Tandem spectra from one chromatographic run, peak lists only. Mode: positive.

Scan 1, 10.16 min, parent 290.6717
105.115|44.88;125.986|39.39;128.000|50.40;136.927|38.59;139.029|44.88;142.077|49.60;
145.101|47.24;149.134|42.51;150.938|46.48;159.115|36.23;163.012|45.68;164.004|43.31;
166.129|37.01;184.076|100.00;185.911|33.87;187.148|88.95;192.959|48.04;192.994|44.88;
202.957|36.23;208.003|64.57;210.962|43.31;220.935|56.69;225.005|39.39;231.215|33.87;
240.104|44.88;245.222|33.87;267.263|32.29;268.951|44.11;271.244|41.75;273.155|34.65;
273.217|60.65;274.222|36.23;282.163|58.28;288.215|48.04;288.251|41.75

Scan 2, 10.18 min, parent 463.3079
104.105|5.38;139.073|7.76;158.964|6.10;161.016|8.07;168.958|5.38;184.074|6.93;
189.023|6.00;195.861|7.55;199.095|10.13;206.053|4.86;215.086|6.20;223.803|5.58;
229.155|4.55;255.956|4.55;258.033|4.76;314.234|5.38;322.841|6.10;323.152|5.58;
327.196|6.62;329.172|4.86;335.007|5.07;337.162|12.93;351.652|4.97;375.198|6.31;
377.194|7.45;377.247|4.97;379.144|5.90;379.179|7.97;380.269|7.34;381.115|6.00;
403.159|5.17;404.230|4.86;404.943|4.86;409.086|6.93;440.839|5.07;463.302|100.00

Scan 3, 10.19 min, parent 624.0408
393.974|3.73;413.975|3.60;415.969|2.65;455.991|3.00;475.993|4.98;477.988|5.21;
540.004|12.72;558.013|4.33;622.029|100.00;624.035|2.63

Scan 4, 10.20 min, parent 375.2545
148.055|8.32;162.941|11.96;176.064|8.49;201.935|6.24;202.954|10.05;207.037|13.70;
208.929|6.59;231.917|8.67;273.744|10.74;276.034|7.80;281.874|10.40;288.931|7.80;
289.137|10.92;290.160|10.05;290.951|6.76;295.189|9.01;297.172|9.88;299.193|7.62;
302.098|7.97;311.664|13.51;311.960|9.36;313.195|20.28;314.016|7.80;321.037|9.88;
327.942|8.49;328.266|9.53;332.912|6.24;337.182|11.09;353.161|7.10;353.195|7.45;
359.242|7.97;368.948|9.88;369.912|7.80;373.127|8.84;373.254|8.32;375.250|100.00

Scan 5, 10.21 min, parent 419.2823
125.000|6.48;127.036|5.28;144.077|5.28;147.117|5.88;152.888|6.00;156.077|6.00;
195.001|7.20;216.170|7.80;217.953|8.52;245.002|5.88;262.060|6.12;264.266|7.20;
270.033|7.32;284.272|5.76;285.014|6.12;285.901|5.28;293.140|7.92;297.893|5.64;
301.148|5.28;301.172|6.72;344.224|5.28;346.050|7.44;346.943|5.40;349.241|7.20;
349.960|7.56;351.977|6.72;359.238|5.76;374.092|6.84;378.265|6.24;382.196|7.08;
401.706|6.00;405.784|5.40;409.203|6.60;410.787|8.52;417.311|8.88;419.277|100.00

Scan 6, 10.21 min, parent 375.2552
135.960|8.92;149.010|5.35;171.047|6.54;171.091|5.20;175.123|8.62;191.182|8.03;
200.980|7.58;201.884|7.58;217.117|8.03;218.883|7.58;218.956|7.73;227.060|8.17;
263.942|9.21;264.861|8.03;268.028|9.21;275.050|4.16;283.172|9.81;294.892|9.95;
295.015|5.35;299.958|6.69;305.933|5.65;311.015|6.69;315.181|3.42;331.204|4.16;
332.662|12.34;333.134|8.47;335.183|5.50;341.148|7.14;352.104|7.58;356.678|6.69;
359.106|5.05;366.277|6.98;373.269|5.65;375.250|100.00

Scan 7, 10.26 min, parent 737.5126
107.965|53.91;167.917|50.96;184.072|60.78;264.308|47.04;281.186|69.61;307.983|58.81;
343.192|56.84;343.235|50.00;345.222|50.00;357.223|45.07;365.136|39.19;371.157|39.19;
379.923|41.16;387.823|44.12;394.329|62.75;407.791|50.00;413.267|44.12;442.868|39.19;
472.843|55.88;489.964|58.81;557.889|46.06;605.782|36.27;620.949|44.12;643.992|84.30;
644.028|100.00;647.399|66.63;648.742|61.73;651.731|37.25;671.974|43.13;680.207|43.13;
684.163|45.07;718.865|52.93;723.194|46.06;733.603|40.18;735.399|37.25;735.480|38.24

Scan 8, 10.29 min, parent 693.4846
162.946|69.15;183.113|46.80;184.070|69.15;188.922|70.19;226.953|70.19;262.980|68.06;
277.982|52.13;316.946|55.31;326.901|50.00;351.869|65.97;352.287|54.27;363.112|70.19;
388.274|44.67;392.306|100.00;398.887|46.80;418.849|44.67;422.879|60.62;451.267|63.84;
459.191|51.04;467.226|58.48;470.851|58.48;486.898|60.62;496.949|67.01;497.890|47.87;
530.207|48.93;547.614|47.87;609.109|46.80;616.167|47.87;622.041|64.88;628.116|54.27;
631.202|59.57;632.247|60.62;633.734|56.40;655.343|56.40;691.408|54.27;691.551|46.80

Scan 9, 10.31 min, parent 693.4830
184.074|21.67;239.147|13.51;289.063|12.93;308.993|7.16;322.180|12.72;323.836|8.95;
327.232|9.74;331.969|8.35;351.148|12.93;359.216|9.34;392.316|17.69;426.323|11.33;
430.868|14.11;436.957|10.93;451.246|10.34;474.212|7.56;515.928|8.15;519.011|9.34;
572.113|8.55;594.923|14.71;601.124|7.75;604.099|8.55;611.237|8.35;617.922|7.56;
622.030|9.34;623.048|9.74;650.964|11.53;672.103|7.56;674.985|10.53;675.182|7.75;
677.412|7.35;679.626|11.93;691.297|8.15;691.449|9.94;691.520|8.55;693.476|100.00

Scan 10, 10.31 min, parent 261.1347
100.987|70.13;136.934|48.08;137.144|58.46;140.950|64.96;142.968|77.95;149.115|54.57;
179.965|68.85;182.906|57.14;184.868|72.74;194.938|48.08;195.038|100.00;202.917|71.45;
203.147|62.35;210.962|54.57;215.013|90.94;215.185|89.62;215.986|40.26;217.193|44.17;
218.897|59.74;234.092|61.07;244.980|76.62;249.128|70.13;259.284|76.62

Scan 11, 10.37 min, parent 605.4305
154.059|7.86;215.136|6.04;262.928|12.99;283.212|6.80;321.258|6.95;327.225|7.10;
338.956|9.82;367.936|6.49;386.159|7.86;391.910|6.80;397.846|6.34;409.348|6.04;
413.126|11.93;415.159|7.25;415.187|6.95;422.396|6.65;425.009|6.49;449.244|6.49;
452.862|8.91;455.933|6.49;457.030|6.04;481.870|6.80;491.268|10.12;491.926|8.31;
492.513|9.52;504.792|6.34;520.817|6.19;528.759|6.34;562.184|6.49;562.311|6.95;
569.303|9.97;573.547|6.49;585.702|10.27;596.293|8.46;603.360|8.76;605.422|100.00

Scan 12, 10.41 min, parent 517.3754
107.968|5.95;124.996|4.74;133.102|6.17;136.062|7.27;143.014|5.73;168.092|5.29;
173.080|6.61;195.001|7.16;201.079|5.73;239.085|5.95;248.886|4.74;256.010|5.51;
260.921|5.95;283.792|5.29;319.239|5.40;324.147|6.28;359.235|6.50;363.013|7.60;
372.243|5.07;391.122|7.05;391.177|5.07;403.111|4.85;420.957|5.18;438.736|6.17;
445.044|5.95;447.213|6.83;447.967|5.73;454.184|4.85;455.216|5.84;462.959|5.07;
472.783|7.27;474.168|4.85;480.319|5.62;500.869|4.96;515.720|5.29;517.370|100.00

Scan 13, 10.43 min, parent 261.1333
132.969|61.40;133.974|54.28;134.939|69.96;142.082|79.96;158.032|67.12;173.929|55.68;
177.950|48.56;185.892|55.68;188.129|74.28;188.940|47.12;203.133|64.28;226.902|51.40;
227.135|78.56;258.279|71.40;259.089|95.72;259.182|100.00;259.284|50.00

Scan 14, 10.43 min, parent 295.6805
102.929|34.30;104.105|39.40;112.990|54.00;118.920|39.40;121.065|32.84;139.882|32.13;
154.937|30.66;162.950|43.80;163.017|37.23;164.959|37.96;172.953|48.90;180.952|36.50;
184.074|84.67;192.958|32.13;196.952|28.47;207.112|48.90;213.002|38.70;223.893|24.82;
223.943|40.14;227.922|33.57;234.086|21.17;236.018|32.13;244.964|40.87;247.159|54.00;
251.957|34.30;253.016|46.70;257.247|27.00;257.273|38.70;271.149|32.84;273.204|31.40;
277.295|52.54;282.921|35.77;287.806|35.03;295.677|100.00

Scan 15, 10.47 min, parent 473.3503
150.130|27.81;173.075|100.00;213.888|17.87;218.930|37.07;221.105|22.51;238.857|30.45;
252.073|45.66;252.943|22.51;256.118|30.45;264.152|28.48;324.280|31.78;327.229|31.11;
355.957|23.16;367.936|26.48;369.051|19.20;378.892|42.36;405.187|41.05;410.871|31.78;
416.144|23.16;426.311|25.16;433.843|28.48;446.796|30.45;451.212|28.48;462.711|21.84;
469.460|20.53;471.295|34.43;471.334|27.81;471.364|28.48

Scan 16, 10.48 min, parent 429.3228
181.018|8.56;184.081|8.74;202.858|7.10;210.875|9.66;213.964|8.01;226.955|7.29;
240.040|8.56;287.981|8.56;300.885|9.29;303.081|11.29;304.684|10.38;307.222|6.01;
338.835|8.56;344.216|8.74;345.169|10.38;345.232|7.65;355.217|7.65;359.023|9.11;
361.195|7.65;373.203|9.66;386.182|6.56;387.004|7.10;387.184|7.47;388.909|7.83;
389.192|12.57;390.219|9.29;391.307|11.47;404.863|7.10;406.281|9.84;407.980|7.65;
408.205|6.56;409.179|10.20;421.247|6.38;427.120|9.11;427.154|7.29;429.317|100.00

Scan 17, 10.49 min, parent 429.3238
127.114|7.55;180.954|5.28;206.928|5.54;243.065|6.54;267.927|4.03;269.925|6.29;
281.103|5.03;294.028|5.16;296.195|7.55;304.347|6.16;311.302|5.41;313.212|6.54;
326.254|5.54;357.388|8.68;359.246|5.79;378.110|5.03;379.221|10.44;383.220|4.78;
384.315|6.29;384.768|8.05;385.178|5.16;385.299|4.53;386.249|5.91;387.651|6.92;
389.202|4.78;398.135|7.67;400.211|9.18;407.211|13.21;409.220|4.15;413.267|8.81;
422.874|5.03;423.132|4.28;425.017|4.40;427.148|9.56;427.195|5.79;429.319|100.00

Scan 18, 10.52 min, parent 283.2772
130.089|9.01;147.052|7.24;156.886|6.50;171.078|7.39;171.122|8.72;177.154|7.24;
180.992|6.79;190.119|8.12;201.161|5.32;204.147|7.83;204.898|7.98;216.080|6.65;
216.917|4.58;226.135|6.20;239.938|6.65;240.268|100.00;240.929|3.99;241.114|9.01;
241.276|7.09;242.271|6.94;243.170|9.16;248.243|5.32;251.998|7.83;257.221|7.39;
262.141|6.50;266.256|6.20;267.110|8.42;267.202|9.16;268.997|5.47;273.040|8.42;
281.141|5.02

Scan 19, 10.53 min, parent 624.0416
269.935|2.43;289.942|2.67;331.955|2.81;351.961|2.47;393.969|3.99;413.978|3.78;
415.969|2.87;455.986|6.75;475.991|3.91;477.987|3.35;540.005|11.40;558.017|3.19;
622.030|100.00;624.039|2.18

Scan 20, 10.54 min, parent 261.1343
94.902|27.17;146.938|35.92;158.929|53.39;187.963|42.70;191.028|43.68;198.956|48.52;
203.002|43.68;205.194|37.86;219.000|45.63;220.934|32.99;224.098|47.57;245.080|46.58;
254.836|47.57;259.207|44.64;259.288|100.00

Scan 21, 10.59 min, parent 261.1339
139.943|6.11;156.114|16.59;171.096|11.57;178.995|11.35;182.935|7.64;203.147|11.35;
212.151|13.10;213.970|9.83;238.943|12.23;248.892|7.21;259.111|7.86;259.162|11.13;
261.131|100.00

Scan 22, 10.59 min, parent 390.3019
180.962|11.52;182.096|9.14;226.928|9.51;229.195|10.24;232.870|8.23;234.117|8.78;
242.931|10.24;243.161|9.69;274.921|8.23;282.994|13.16;289.865|8.96;305.915|9.87;
314.951|9.14;320.927|10.05;324.921|8.41;326.880|10.24;329.197|9.51;329.235|10.78;
330.097|8.78;331.197|10.05;344.080|8.23;345.225|11.33;346.995|11.15;347.054|9.69;
348.008|14.07;349.003|20.84;350.887|11.52;355.953|11.33;356.020|8.23;358.013|8.78;
369.017|9.33;370.257|12.61;371.422|10.97;372.270|9.69;388.254|12.43;390.298|100.00

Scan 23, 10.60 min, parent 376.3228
109.077|81.15;164.032|84.05;178.088|78.28;182.825|44.93;187.976|71.01;190.075|63.79;
203.079|75.37;241.872|39.14;257.004|69.56;262.254|71.01;262.860|56.52;271.005|57.97;
274.950|71.01;288.926|52.16;290.934|89.87;292.919|42.03;295.192|37.69;300.092|66.65;
313.970|100.00;315.248|46.39;320.845|60.88;331.114|55.07;331.219|86.96;332.898|50.70;
335.149|60.88;335.962|60.88;342.277|81.15;352.978|36.23;353.984|73.92;357.953|86.96;
366.125|50.70;369.770|36.23;371.207|59.43;372.297|53.61;373.042|42.03

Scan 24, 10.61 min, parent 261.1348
119.084|45.83;139.999|78.11;144.000|29.18;145.096|42.71;197.195|73.96;198.959|39.59;
203.136|64.60;219.106|29.18;222.175|57.29;245.039|51.05;259.281|100.00

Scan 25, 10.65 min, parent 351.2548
107.966|8.89;127.143|8.89;157.003|9.09;159.087|11.78;182.003|9.30;184.922|14.26;
186.125|13.22;238.117|12.19;247.125|9.92;256.029|9.30;277.202|8.89;279.187|9.92;
282.138|9.30;284.956|9.30;289.198|9.09;293.187|10.33;293.233|11.98;296.260|9.09;
296.935|8.89;299.692|10.74;302.077|10.95;305.073|11.57;307.114|9.50;307.930|9.50;
308.871|9.92;309.171|9.09;309.858|10.53;313.207|30.37;318.660|14.05;325.173|12.60;
330.140|9.30;330.730|14.88;335.321|11.98;349.189|20.25;349.261|10.74;351.250|100.00

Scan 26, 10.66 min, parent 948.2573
107.966|8.39;243.941|6.96;325.207|17.25;326.218|15.66;327.229|100.00;328.233|21.20;
329.238|14.09;330.209|6.01;330.242|6.81;331.204|7.59;346.246|8.39;375.032|8.54;
406.791|7.43;436.916|11.08;446.099|7.43;501.292|6.49;544.976|7.28;553.844|8.39;
616.177|6.49;630.341|6.17;641.185|6.81;644.009|27.22;645.016|7.28;653.835|9.02;
657.351|6.81;661.901|10.60;743.381|8.70;780.286|8.86;814.151|6.33;825.845|6.65;
842.970|9.65;867.970|7.75;903.919|8.54;917.269|6.96;944.929|8.23;945.021|7.43

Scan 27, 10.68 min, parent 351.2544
124.997|7.07;134.999|12.93;160.002|8.69;167.038|9.30;183.952|11.52;184.067|10.10;
184.092|9.30;188.066|10.91;191.962|8.89;195.099|10.10;202.849|9.50;211.045|11.11;
212.914|7.07;242.842|8.69;243.118|14.75;247.920|7.88;248.020|11.52;257.250|11.72;
264.159|8.48;269.938|7.48;273.083|10.71;276.077|8.89;303.234|8.48;304.261|7.28;
307.993|14.75;310.212|9.90;313.199|9.50;313.233|12.52;319.157|10.71;330.095|12.12;
333.236|8.48;334.057|10.30;334.294|8.69;336.021|11.52;349.177|14.75;351.253|100.00

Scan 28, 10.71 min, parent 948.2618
212.996|4.59;323.274|3.75;324.194|4.69;325.214|17.63;326.214|10.11;327.229|100.00;
327.839|5.21;328.232|18.14;329.238|9.39;330.245|4.07;368.264|5.32;426.299|3.86;
512.855|4.17;534.394|4.07;541.206|3.75;586.300|4.80;603.351|3.65;609.334|3.96;
616.160|5.21;644.009|10.11;645.001|3.65;652.834|3.34;663.392|3.96;674.892|3.44;
723.676|3.96;765.781|5.42;772.739|4.28;804.865|5.42;808.783|3.44;810.856|6.05;
826.681|5.32;836.759|3.75;849.530|3.55;853.311|3.44;854.869|6.57;865.106|4.59

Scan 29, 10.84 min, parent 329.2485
124.119|17.06;140.891|17.06;149.130|30.77;159.095|14.38;162.136|13.05;172.126|17.06;
177.157|17.72;192.914|16.39;215.171|16.06;222.953|20.06;271.133|10.37;271.241|29.76;
285.051|17.72;286.316|32.77;286.918|11.04;287.312|25.42;288.951|15.38;289.204|24.08;
303.019|17.72;309.168|8.70;327.229|100.00

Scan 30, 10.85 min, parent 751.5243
129.049|21.57;207.126|10.99;232.882|11.84;235.111|9.52;252.965|12.89;277.955|9.09;
299.141|10.15;313.149|10.57;327.214|12.05;329.237|12.48;341.181|9.30;342.005|12.26;
345.122|11.63;346.936|10.15;353.199|10.99;358.176|9.30;377.313|9.94;386.895|9.30;
429.844|12.48;430.236|11.84;433.126|12.68;435.860|9.52;450.299|14.16;474.129|14.38;
510.154|13.32;536.955|11.41;558.021|11.84;568.511|9.30;578.826|9.30;615.836|10.99;
654.869|13.11;702.968|14.79;705.482|8.88;715.806|9.09;746.298|13.95;751.518|100.00

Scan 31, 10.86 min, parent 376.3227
113.965|5.28;130.068|3.93;145.896|4.24;166.086|5.90;185.984|6.11;192.995|6.93;
201.921|2.59;216.103|4.35;227.118|4.35;250.947|3.21;255.208|4.97;263.883|2.80;
267.107|3.11;271.192|5.28;271.264|5.07;274.872|6.11;287.198|4.86;295.199|4.76;
297.062|4.24;303.120|6.32;306.866|4.66;313.209|3.73;314.718|6.21;330.166|3.73;
331.223|6.83;335.933|2.38;336.116|5.80;336.948|3.21;337.054|3.31;339.199|2.80;
350.835|3.21;351.066|5.49;358.963|4.35;373.992|4.04;376.318|100.00

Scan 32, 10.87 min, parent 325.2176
97.100|69.70;131.008|83.18;139.101|49.46;167.139|61.83;179.003|78.65;184.073|52.84;
189.080|42.70;201.183|57.33;206.837|49.46;218.959|58.45;226.905|73.04;227.196|41.59;
235.169|57.33;235.865|42.70;238.740|59.56;241.111|52.84;241.915|58.45;246.037|43.82;
249.122|49.46;259.086|30.34;261.265|53.95;274.067|51.69;278.975|57.33;280.906|69.70;
282.208|62.94;285.285|44.97;286.285|61.83;286.312|100.00;287.310|62.94;291.236|67.43;
292.930|50.58;297.272|57.33;299.754|86.56;306.177|43.82;307.299|67.43;308.186|38.21

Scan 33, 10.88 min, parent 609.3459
158.967|8.78;160.991|10.03;196.173|7.35;217.880|8.78;234.150|10.93;264.272|8.06;
265.082|9.32;280.983|9.68;285.151|8.60;295.206|16.85;323.184|9.50;329.248|6.99;
334.283|7.53;334.825|7.35;337.156|12.90;342.207|12.19;345.203|11.65;348.223|6.81;
358.240|6.81;361.816|6.99;362.926|6.99;366.125|9.32;381.877|8.06;403.163|7.89;
410.981|14.33;466.331|11.11;467.333|7.35;521.281|8.06;539.920|10.03;547.158|7.35;
549.125|9.14;554.304|7.53;565.857|6.99;574.315|11.47;582.990|7.17;609.338|100.00

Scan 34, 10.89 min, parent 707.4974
184.073|24.46;185.079|6.62;243.941|5.85;296.199|6.00;341.221|7.69;348.944|7.23;
354.217|7.07;357.235|6.92;381.107|5.85;406.310|7.39;434.270|6.62;440.325|7.54;
470.812|5.85;478.834|7.69;504.381|10.16;510.793|9.54;530.936|8.92;538.012|9.54;
556.832|7.39;563.533|14.00;565.540|7.69;575.140|5.85;586.826|8.15;602.042|7.69;
621.271|9.39;622.869|9.69;624.171|6.30;663.828|8.46;691.727|6.62;703.575|6.30;
704.578|8.00;705.381|6.15;705.469|16.00;705.557|6.00;705.963|11.69;707.489|100.00

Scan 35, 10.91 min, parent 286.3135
119.087|3.33;131.086|6.52;135.124|7.35;140.115|3.61;144.000|3.40;158.110|4.09;
165.023|3.81;171.117|3.33;174.899|3.81;177.128|4.02;181.088|3.33;185.130|2.98;
187.155|3.67;189.017|5.69;189.165|3.81;212.154|3.33;214.917|3.12;215.002|4.09;
215.139|2.98;215.180|3.54;219.979|3.61;224.140|3.95;230.160|3.19;230.867|3.26;
240.904|3.81;245.105|3.54;247.078|4.92;252.064|4.09;261.133|4.02;267.211|3.81;
268.312|4.23;269.225|7.42;270.229|2.98;274.166|3.54;284.339|2.98;286.309|100.00

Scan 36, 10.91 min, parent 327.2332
131.012|9.48;138.054|11.64;141.023|10.56;143.089|11.85;147.078|8.62;198.920|12.50;
221.967|9.70;242.947|5.17;244.130|12.50;244.915|9.27;253.063|12.29;253.089|8.84;
255.927|7.76;271.090|15.09;272.051|8.84;279.896|8.84;285.275|13.37;285.938|8.84;
286.275|8.84;286.304|10.56;286.310|18.53;287.245|7.33;287.887|12.07;292.933|12.07;
297.145|9.91;298.938|11.21;318.173|7.97;325.097|5.39;325.177|12.07;325.219|21.34;
327.229|100.00

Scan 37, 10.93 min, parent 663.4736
135.003|3.76;155.064|5.55;169.134|5.73;170.922|4.44;200.061|3.16;202.169|3.50;
207.049|4.10;250.187|4.61;252.004|3.59;255.262|3.33;290.971|4.96;296.911|4.19;
307.930|3.59;311.278|3.85;337.306|5.73;345.240|3.59;355.912|3.67;377.178|3.76;
414.818|3.67;416.798|4.19;417.217|3.76;422.882|4.61;433.043|4.44;452.854|4.02;
477.972|3.50;479.235|3.67;517.303|4.87;528.956|4.79;547.456|5.13;561.198|3.42;
571.190|3.93;592.911|4.10;619.154|4.36;622.030|3.76;661.971|5.47;663.465|100.00

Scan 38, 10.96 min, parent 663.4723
244.974|6.45;250.175|5.10;291.260|5.77;296.994|7.65;325.202|7.12;327.229|5.77;
329.252|7.65;338.982|6.85;352.989|4.97;357.253|5.64;363.897|9.66;365.132|4.97;
374.296|5.64;386.989|4.97;438.173|7.25;447.298|6.85;465.867|8.72;477.320|5.23;
481.861|6.04;493.322|5.64;495.557|6.85;511.198|5.77;513.279|6.71;539.171|7.12;
540.850|10.33;553.292|6.58;558.007|7.25;571.951|5.37;574.835|5.23;575.849|8.45;
608.406|8.99;619.041|7.39;619.987|5.77;646.270|5.37;659.969|7.12;663.462|100.00

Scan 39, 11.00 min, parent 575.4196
164.009|5.54;179.152|4.83;195.076|6.71;217.099|5.89;277.139|5.65;294.909|4.48;
295.832|4.59;302.794|6.24;308.286|5.42;315.227|5.18;320.029|5.65;331.219|4.83;
344.106|4.12;367.264|4.36;374.416|8.13;384.362|4.48;402.052|6.60;426.307|5.42;
433.312|5.30;437.186|4.95;440.346|7.42;451.187|4.36;451.829|4.48;465.382|8.13;
467.880|4.59;478.925|5.42;486.578|4.48;505.221|4.00;510.316|5.30;511.220|5.42;
544.373|3.89;567.206|4.83;572.037|5.07;572.308|4.83;572.489|6.24;575.412|100.00

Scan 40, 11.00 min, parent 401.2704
118.963|43.92;136.953|58.92;155.980|43.00;158.954|58.92;172.952|37.40;203.065|36.45;
204.978|37.40;210.964|62.65;227.955|50.47;264.262|45.79;299.189|40.19;317.237|41.14;
318.205|66.39;321.219|55.13;336.955|62.65;352.952|48.61;354.981|36.45;356.986|38.32;
357.889|44.87;359.246|41.14;360.261|100.00;361.165|36.45;367.005|68.23;367.992|69.17;
370.954|43.00;371.169|43.00;377.017|77.59;378.006|50.47;378.997|65.44;382.274|37.40;
383.328|54.23;387.008|46.74;391.263|74.80;399.081|43.00;399.216|72.91;399.304|100.00

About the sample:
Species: Fusobacterium periodonticum
MS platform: maXis
This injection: material: biofilm extract
Study: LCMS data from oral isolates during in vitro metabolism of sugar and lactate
